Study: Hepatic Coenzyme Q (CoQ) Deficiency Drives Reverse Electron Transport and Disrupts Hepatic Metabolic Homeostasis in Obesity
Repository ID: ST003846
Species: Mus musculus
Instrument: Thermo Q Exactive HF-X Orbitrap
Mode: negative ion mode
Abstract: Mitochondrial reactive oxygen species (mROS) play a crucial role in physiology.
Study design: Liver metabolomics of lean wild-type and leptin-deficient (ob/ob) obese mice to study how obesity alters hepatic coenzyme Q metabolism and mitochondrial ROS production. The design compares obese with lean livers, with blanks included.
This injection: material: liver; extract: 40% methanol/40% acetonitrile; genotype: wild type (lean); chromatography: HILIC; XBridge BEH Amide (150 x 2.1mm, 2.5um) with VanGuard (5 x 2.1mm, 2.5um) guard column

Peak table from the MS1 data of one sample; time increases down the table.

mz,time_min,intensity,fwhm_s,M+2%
194.901,6.89,6.9e4,9,-
280.029,6.89,4.3e4,26,-
194.379,6.89,3.4e4,9,-
404.105,6.89,3.1e4,5,-
375.004,6.89,2.0e4,11,-
232.014,6.91,1.0e5,9,-
296.945,6.91,5.6e4,14,-
195.727,6.91,3.4e4,9,-
314.017,6.91,2.6e4,8,-
195.084,6.91,2.5e4,15,-
354.997,6.91,2.5e4,9,-
187.098,6.93,1.5e5,7,-
165.019,6.93,9.3e4,15,-
114.017,6.93,5.4e4,10,-
249.987,6.93,3.4e4,9,-
190.004,6.93,3.1e4,9,-
173.921,6.93,3.0e4,4,-
195.010,6.93,2.2e4,14,-
448.989,6.93,2.1e4,14,-
196.020,6.93,2.1e4,9,-
181.940,6.95,8.7e4,8,-
171.923,6.95,8.5e4,9,-
171.039,6.95,8.0e4,10,-
195.099,6.95,6.3e4,8,-
153.933,6.95,3.5e4,9,-
134.046,6.95,2.6e4,18,-
159.938,6.95,1.8e4,26,-
101.061,6.97,1.6e5,43,-
88.040,6.97,6.8e4,21,-
215.065,6.97,2.6e4,9,-
184.919,6.97,1.8e4,9,-
117.019,6.99,1.6e5,22,-
102.056,6.99,3.9e4,10,-
426.013,6.99,2.7e4,6,-
103.004,7.01,8.0e4,14,-
215.950,7.01,7.6e4,18,-
181.917,7.01,5.6e4,9,-
217.947,7.01,4.1e4,18,-
382.843,7.01,3.8e4,18,-
182.922,7.01,3.5e4,13,-
305.081,7.01,2.5e4,13,-
244.906,7.01,1.7e4,32,-
179.945,7.04,2.1e5,36,-
101.061,7.04,1.8e5,12,-
270.943,7.04,1.7e5,33,-
154.948,7.04,1.6e5,15,-
200.054,7.04,1.5e5,17,-
298.933,7.04,1.4e5,18,-
158.939,7.04,1.4e5,36,-
242.903,7.04,1.2e5,22,-
378.852,7.04,1.1e5,17,83
78.966,7.04,1.1e5,18,-
260.914,7.04,1.1e5,21,-
228.932,7.04,1.0e5,22,-
310.935,7.04,8.4e4,22,-
300.874,7.04,7.9e4,19,-
182.938,7.04,7.4e4,27,-
200.986,7.04,7.4e4,26,-
322.877,7.04,6.9e4,19,26
145.051,7.04,6.8e4,23,-
352.946,7.04,6.1e4,47,-
262.910,7.04,4.9e4,21,-
346.929,7.04,4.7e4,18,-
312.898,7.04,4.6e4,25,-
224.024,7.04,3.5e4,17,-
178.980,7.04,3.0e4,17,-
286.917,7.04,2.8e4,40,-
299.932,7.04,2.8e4,19,-
202.982,7.04,2.7e4,26,-
206.950,7.04,2.7e4,18,-
259.087,7.04,2.6e4,7,-
246.848,7.04,2.5e4,68,-
254.927,7.04,2.4e4,17,-
245.997,7.04,2.2e4,8,-
140.033,7.04,2.1e4,16,-
440.814,7.04,1.9e4,17,-
299.912,7.04,1.8e4,16,-
258.918,7.06,1.2e5,21,-
181.940,7.06,1.0e5,10,-
260.952,7.06,9.3e4,36,-
337.078,7.06,5.1e4,8,-
376.907,7.06,4.3e4,22,-
297.937,7.06,3.7e4,24,-
172.019,7.06,3.7e4,8,-
131.046,7.06,3.6e4,14,-
179.056,7.06,3.2e4,8,-
342.921,7.06,2.2e4,14,-
155.947,7.06,2.0e4,21,-
282.954,7.06,1.7e4,21,-
177.949,7.08,1.5e5,23,-
296.883,7.08,5.7e4,19,-
202.033,7.08,3.1e4,16,-
434.949,7.08,2.6e4,50,-
222.036,7.08,2.6e4,18,-
458.910,7.08,2.5e4,14,-
175.953,7.08,2.5e4,19,-
182.989,7.08,2.4e4,24,-
239.911,7.10,2.1e5,21,-
246.981,7.10,1.9e5,53,-
76.970,7.10,1.8e5,18,-
237.916,7.10,1.8e5,32,-
156.943,7.10,1.5e5,26,-
99.972,7.10,1.3e5,20,-
241.907,7.10,1.2e5,19,-
376.856,7.10,1.1e5,17,-
298.879,7.10,1.1e5,19,-
188.940,7.10,1.0e5,33,-
253.057,7.10,6.7e4,20,-
160.934,7.10,4.6e4,21,-
256.922,7.10,4.4e4,16,-
374.860,7.10,4.4e4,19,-
336.776,7.10,3.0e4,23,-
254.961,7.10,2.5e4,23,-
370.890,7.10,2.5e4,33,-
224.948,7.10,2.4e4,33,-
301.908,7.10,2.4e4,13,-
192.879,7.10,2.2e4,18,-
85.008,7.10,2.0e4,50,-
145.014,7.13,1.6e5,12,-
212.800,7.13,9.5e4,32,-
116.899,7.13,9.4e4,48,-
314.894,7.13,8.4e4,18,-
101.024,7.13,7.2e4,14,-
235.920,7.13,5.5e4,22,-
173.068,7.13,5.4e4,6,-
158.044,7.13,5.3e4,16,-
198.990,7.13,3.0e4,31,-
284.914,7.13,2.0e4,25,-
336.811,7.13,1.7e4,14,-
232.925,7.15,5.7e4,21,-
294.904,7.15,4.7e4,19,-
262.948,7.15,4.3e4,21,-
304.918,7.15,3.1e4,19,-
259.091,7.15,2.7e4,14,-
340.926,7.15,2.2e4,16,-
259.917,7.15,2.0e4,17,-
134.973,7.15,1.9e4,85,-
154.948,7.17,1.7e5,7,-
116.900,7.17,1.3e5,48,-
162.960,7.17,1.2e5,32,-
214.798,7.17,9.8e4,19,-
286.974,7.17,9.5e4,48,-
100.986,7.17,7.4e4,35,-
280.957,7.17,6.0e4,18,-
332.660,7.17,5.6e4,12,-
431.587,7.17,4.7e4,7,-
362.960,7.17,4.5e4,19,-
392.938,7.17,3.7e4,19,-
334.658,7.17,3.1e4,17,-
216.924,7.17,2.9e4,17,-
144.976,7.17,2.9e4,14,-
182.013,7.17,1.9e4,31,-
410.882,7.17,1.7e4,9,-
196.994,7.19,1.0e5,23,-
238.757,7.19,8.5e4,41,-
173.958,7.19,7.7e4,21,-
216.796,7.19,6.5e4,21,-
330.662,7.19,6.1e4,17,-
240.964,7.19,6.0e4,36,-
232.979,7.19,4.1e4,24,-
118.897,7.19,4.1e4,48,-
334.896,7.19,3.4e4,22,-
264.925,7.19,3.2e4,16,-
198.954,7.19,3.1e4,31,-
386.921,7.19,2.9e4,18,-
295.941,7.19,2.6e4,35,-
328.665,7.19,2.4e4,20,-
258.957,7.19,2.2e4,33,-
452.893,7.19,2.2e4,13,-
278.712,7.19,1.8e4,17,-
71.014,7.21,7.6e4,7,-
212.902,7.21,3.0e4,10,-
294.887,7.21,2.5e4,21,-
141.109,7.21,2.1e4,24,-
132.896,7.21,2.0e4,26,-
248.847,7.23,2.2e4,85,-
173.082,7.25,2.3e4,30,-
323.018,7.27,2.0e5,13,-
145.031,7.27,1.9e5,5,-
203.835,7.27,1.7e5,67,-
382.985,7.27,1.6e5,10,24
158.993,7.27,1.5e5,71,-
205.833,7.27,1.3e5,67,-
649.215,7.27,1.3e5,8,-
82.030,7.27,1.2e5,165,-
395.116,7.27,1.1e5,10,-
144.966,7.27,9.6e4,6,-
380.990,7.27,9.4e4,10,-
145.125,7.27,9.1e4,9,-
145.157,7.27,7.8e4,9,-
353.053,7.27,7.4e4,14,-
153.933,7.27,6.6e4,9,-
214.049,7.27,6.3e4,6,-
325.014,7.27,6.3e4,10,-
206.984,7.27,6.1e4,17,-
817.268,7.27,5.5e4,6,-
107.025,7.27,5.5e4,9,-
563.167,7.27,4.6e4,10,-
229.026,7.27,3.9e4,10,-
84.045,7.27,3.7e4,10,-
135.929,7.27,3.3e4,63,-
155.932,7.27,3.0e4,10,-
145.089,7.27,3.0e4,16,-
243.039,7.27,2.5e4,13,-
351.060,7.27,2.3e4,10,-
557.150,7.27,2.1e4,9,-
141.078,7.27,1.9e4,25,-
97.041,7.27,1.9e4,14,-
144.822,7.27,1.8e4,9,-
303.051,7.30,1.7e5,13,-
136.967,7.30,1.5e5,53,-
125.036,7.30,1.4e5,11,-
101.072,7.30,1.2e5,11,-
357.077,7.30,1.0e5,11,-
309.068,7.30,9.3e4,14,-
503.146,7.30,7.9e4,10,-
109.041,7.30,7.6e4,13,-
321.023,7.30,6.8e4,11,-
329.087,7.30,5.1e4,9,-
363.102,7.30,4.9e4,19,-
400.996,7.30,4.6e4,11,-
385.054,7.30,4.6e4,14,-
201.020,7.30,4.4e4,14,-
643.199,7.30,4.4e4,6,-
325.033,7.30,4.4e4,15,-
246.956,7.30,4.2e4,15,-
475.147,7.30,4.0e4,6,-
314.110,7.30,3.8e4,10,-
261.003,7.30,3.7e4,11,-
203.021,7.30,3.3e4,13,-
411.081,7.30,2.9e4,11,-
145.495,7.30,2.8e4,13,-
671.197,7.30,2.6e4,9,-
487.178,7.30,2.5e4,9,-
208.982,7.30,2.5e4,17,-
433.063,7.30,2.0e4,10,-
137.918,7.30,2.0e4,35,-
132.840,7.30,1.9e4,10,-
184.919,7.30,1.9e4,31,-
115.921,7.30,1.8e4,5,-
351.069,7.30,1.8e4,9,-
71.014,7.32,1.2e5,8,-
389.099,7.32,4.6e4,10,-
207.830,7.32,4.0e4,40,-
471.102,7.32,3.8e4,10,-
355.051,7.32,3.4e4,9,-
329.078,7.32,3.1e4,10,-
99.045,7.32,2.9e4,12,-
144.631,7.32,2.8e4,11,-
497.138,7.32,2.6e4,8,-
140.925,7.32,1.8e4,26,-
270.850,7.32,1.8e4,52,-
85.030,7.34,6.1e4,17,-
92.977,7.34,6.0e4,51,-
308.099,7.34,5.7e4,12,-
149.109,7.34,5.6e4,84,-
361.074,7.34,5.6e4,11,-
145.159,7.34,3.3e4,11,-
525.128,7.34,3.2e4,8,-
98.025,7.34,3.0e4,15,-
187.061,7.34,2.3e4,12,-
399.000,7.34,2.3e4,8,-
168.912,7.34,2.1e4,10,-
145.139,7.34,2.0e4,9,-
144.901,7.34,1.8e4,10,-
144.984,7.34,1.8e4,14,-
247.007,7.34,1.8e4,27,-
243.976,7.34,1.7e4,11,-
319.027,7.36,1.7e5,14,-
76.970,7.36,1.7e5,10,-
179.919,7.36,1.3e5,109,-
243.030,7.36,1.1e5,14,-
207.036,7.36,9.6e4,13,-
116.918,7.36,8.0e4,51,-
289.040,7.36,7.9e4,14,-
229.044,7.36,7.5e4,15,-
230.040,7.36,7.4e4,14,-
228.068,7.36,7.0e4,6,-
138.965,7.36,6.4e4,59,-
181.917,7.36,5.8e4,22,-
251.838,7.36,5.3e4,60,-
417.098,7.36,5.2e4,11,-
123.057,7.36,4.7e4,143,-
331.050,7.36,4.2e4,14,-
254.811,7.36,3.8e4,10,-
283.023,7.36,3.6e4,11,-
180.935,7.36,3.4e4,63,-
313.001,7.36,3.1e4,14,-
439.080,7.36,3.0e4,11,-
182.940,7.36,2.8e4,19,-
135.093,7.36,2.6e4,47,-
365.026,7.36,2.6e4,14,-
477.119,7.36,2.5e4,11,-
134.894,7.36,2.4e4,35,-
132.896,7.36,2.2e4,24,-
391.071,7.36,1.9e4,13,-
430.997,7.36,1.9e4,6,-
121.030,7.39,1.6e5,68,-
273.008,7.39,1.0e5,14,-
145.126,7.39,5.2e4,13,-
355.011,7.39,3.5e4,9,-
116.072,7.39,3.3e4,9,-
397.069,7.39,3.0e4,13,-
147.093,7.39,2.9e4,96,-
175.953,7.39,1.8e4,5,-
160.908,7.41,1.3e5,51,-
273.886,7.41,7.2e4,43,-
203.853,7.41,3.7e4,61,-
227.794,7.41,3.6e4,109,-
256.809,7.41,3.2e4,9,-
159.066,7.41,2.7e4,25,-
142.999,7.41,2.6e4,23,-
94.975,7.41,2.5e4,23,-
132.840,7.41,2.2e4,43,-
276.714,7.41,2.1e4,41,-
114.920,7.43,1.7e5,53,-
155.874,7.43,1.3e5,153,-
180.924,7.43,1.1e5,73,-
157.873,7.43,5.0e4,60,-
182.922,7.43,4.2e4,11,-
201.855,7.43,3.8e4,96,-
319.078,7.43,2.6e4,17,-
570.216,7.43,2.6e4,6,-
97.976,7.43,2.5e4,71,-
361.040,7.43,1.8e4,6,-
145.130,7.43,1.8e4,6,-
339.058,7.45,5.9e4,8,-
424.147,7.45,3.1e4,8,-
302.161,7.45,2.9e4,9,-
484.168,7.45,2.4e4,5,-
506.149,7.45,1.9e4,5,-
508.129,7.45,1.9e4,5,-
253.010,7.47,1.8e5,9,-
398.120,7.47,1.8e5,8,-
197.022,7.47,9.3e4,8,-
256.096,7.47,8.4e4,8,-
573.220,7.47,7.4e4,4,-
400.099,7.47,3.6e4,9,-
279.025,7.47,3.3e4,7,-
428.109,7.47,3.1e4,5,-
340.078,7.47,2.5e4,8,-
214.970,7.47,2.2e4,7,-
187.098,7.47,1.7e4,17,-
192.988,7.49,1.5e5,9,-
274.992,7.49,5.9e4,9,-
78.959,7.49,5.1e4,7,-
474.106,7.49,4.7e4,9,-
338.099,7.49,4.5e4,7,-
159.030,7.49,3.4e4,9,-
256.981,7.49,3.0e4,8,-
226.049,7.49,2.1e4,5,-
207.004,7.49,2.0e4,8,-
194.952,7.49,2.0e4,7,-
317.002,7.49,1.9e4,5,-
350.978,7.49,1.8e4,5,-
422.081,7.49,1.8e4,8,-
187.109,7.51,1.4e5,7,-
99.972,7.51,1.3e5,50,-
152.996,7.51,7.6e4,9,-
195.101,7.51,4.1e4,9,-
195.002,7.51,3.7e4,9,-
141.048,7.51,2.8e4,35,-
217.033,7.51,2.3e4,13,-
224.804,7.51,2.1e4,47,-
277.054,7.51,2.1e4,12,-
420.102,7.51,1.8e4,8,-
76.970,7.54,1.8e5,11,-
176.984,7.54,8.2e4,108,-
272.087,7.54,7.5e4,9,-
181.940,7.54,6.1e4,12,-
245.114,7.54,4.6e4,9,-
182.922,7.54,3.6e4,26,-
144.976,7.54,3.3e4,13,-
207.015,7.54,3.0e4,11,-
333.059,7.54,2.7e4,6,-
188.104,7.54,1.8e4,9,-
237.916,7.56,1.2e5,20,-
267.072,7.56,7.0e4,11,-
577.689,7.56,4.4e4,6,-
159.887,7.56,4.3e4,25,-
317.922,7.56,4.2e4,16,-
198.990,7.56,4.0e4,17,-
72.009,7.56,2.3e4,12,-
228.997,7.56,2.2e4,12,-
161.885,7.56,1.9e4,19,-
319.918,7.56,1.8e4,16,-
239.945,7.56,1.8e4,18,-
294.942,7.58,1.0e5,17,-
278.001,7.58,5.8e4,14,-
296.883,7.58,2.1e4,26,-
203.932,7.60,3.7e4,12,-
231.982,7.60,1.9e4,11,-
231.060,7.63,7.7e4,9,-
201.934,7.63,6.6e4,15,-
189.013,7.63,3.9e4,9,-
260.071,7.63,3.5e4,7,-
299.912,7.63,2.3e4,19,-
173.003,7.63,1.9e4,7,-
295.941,7.63,1.9e4,18,-
186.039,7.65,1.6e5,11,-
